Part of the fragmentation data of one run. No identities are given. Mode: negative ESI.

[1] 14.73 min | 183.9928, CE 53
strong (>30%): 68.9959 69.9994 113.9904
medium (5-30%): 147.8405 152.0712

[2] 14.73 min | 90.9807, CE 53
strong (>30%): 50.0704 52.0252 55.0660 62.8982 68.0665 68.8985 82.9099 84.0932

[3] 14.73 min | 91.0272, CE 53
strong (>30%): 54.5724 55.8800 66.1802 79.9641

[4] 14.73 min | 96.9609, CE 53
strong (>30%): 78.9595 79.9578 96.9612
medium (5-30%): 91.9921
weak (<5%): 56.0150

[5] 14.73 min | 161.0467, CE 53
strong (>30%): 55.0277 71.0841 75.8865 76.0986 80.9029 151.8238

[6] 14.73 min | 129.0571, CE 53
strong (>30%): 51.1264 64.7336 67.2460

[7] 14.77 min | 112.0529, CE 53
strong (>30%): 112.0531
weak (<5%): 51.4944 52.1575 57.5404 74.7684 76.2813 93.5074 103.5670 104.7686

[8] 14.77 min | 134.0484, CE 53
strong (>30%): 107.0376 134.0489
medium (5-30%): 69.0681 102.9307 116.0086 130.0148 130.1255

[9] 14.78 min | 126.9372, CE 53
strong (>30%): 68.0537 82.9469 90.0557 91.9929
medium (5-30%): 68.9305 124.1367

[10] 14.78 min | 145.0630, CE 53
strong (>30%): 50.5124 53.2015 61.6091 62.7104 76.5964 91.9921 118.0127 127.1218

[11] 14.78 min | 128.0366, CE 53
strong (>30%): 56.1126 61.2547 81.5767 84.9439 91.9915 98.1733 100.7107

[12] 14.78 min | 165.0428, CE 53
strong (>30%): 53.8942 55.9062 66.9915 71.0029 91.9873 91.9922 165.0425

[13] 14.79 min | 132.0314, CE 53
strong (>30%): 54.6727 58.3532 66.5168 69.9649 71.5061 71.5101 78.2606 87.0784 91.9918 106.6072

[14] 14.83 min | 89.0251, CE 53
strong (>30%): 89.0252
weak (<5%): 52.0157 53.9575 71.0140 87.0090

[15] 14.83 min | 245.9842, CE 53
strong (>30%): 61.9884
weak (<5%): 91.9934

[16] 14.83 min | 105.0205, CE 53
strong (>30%): 59.0138
medium (5-30%): 52.2886 52.7337 59.5255 75.9394 91.7333 105.0213

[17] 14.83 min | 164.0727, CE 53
strong (>30%): 74.0155 91.9890 91.9943
medium (5-30%): 66.8834

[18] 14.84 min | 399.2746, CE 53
strong (>30%): 52.1653 72.7991 91.9900 154.7733 205.5641
medium (5-30%): 53.9318

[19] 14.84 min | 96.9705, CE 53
strong (>30%): 78.9594 79.9578
medium (5-30%): 62.0663 80.9431 80.9500 91.9893

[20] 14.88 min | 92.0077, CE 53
strong (>30%): 53.0232 74.9194

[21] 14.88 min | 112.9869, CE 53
strong (>30%): 68.9958
weak (<5%): 112.9871

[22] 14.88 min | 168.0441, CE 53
strong (>30%): 78.9594
medium (5-30%): 91.9916

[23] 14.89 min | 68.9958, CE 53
strong (>30%): 52.5660 55.3927 60.2268

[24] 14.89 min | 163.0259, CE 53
strong (>30%): 53.3264 53.4816 58.8898 59.5249 90.5440 105.0173

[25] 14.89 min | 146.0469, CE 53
strong (>30%): 54.7330 57.8114 65.1902 69.6650 71.3262 91.9912 95.9520 102.0571 132.2089

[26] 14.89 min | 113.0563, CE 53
strong (>30%): 68.9959
medium (5-30%): 91.9916
weak (<5%): 113.0569

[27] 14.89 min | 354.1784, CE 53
strong (>30%): 51.5378 61.4168 91.9898 109.2791 111.6085 195.3112 260.1706

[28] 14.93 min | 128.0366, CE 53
strong (>30%): 128.0368
medium (5-30%): 91.9928 123.8679
weak (<5%): 59.9586 116.1105

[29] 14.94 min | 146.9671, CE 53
strong (>30%): 61.9883
medium (5-30%): 57.2924 59.7738 63.4547 91.9916 117.1184

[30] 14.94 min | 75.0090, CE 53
strong (>30%): 75.0091
medium (5-30%): 59.6301

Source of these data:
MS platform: Thermo Q Exactive Orbitrap
Study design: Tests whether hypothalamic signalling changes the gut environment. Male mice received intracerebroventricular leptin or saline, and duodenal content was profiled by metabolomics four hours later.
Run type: pooled QC
This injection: chromatography: HILIC; Merck SeQuant ZIC-HILIC (150 x 2.1 mm, 5 µm); sample source: Quality Control; treatment group: Quality Control; material: Duodenum
Data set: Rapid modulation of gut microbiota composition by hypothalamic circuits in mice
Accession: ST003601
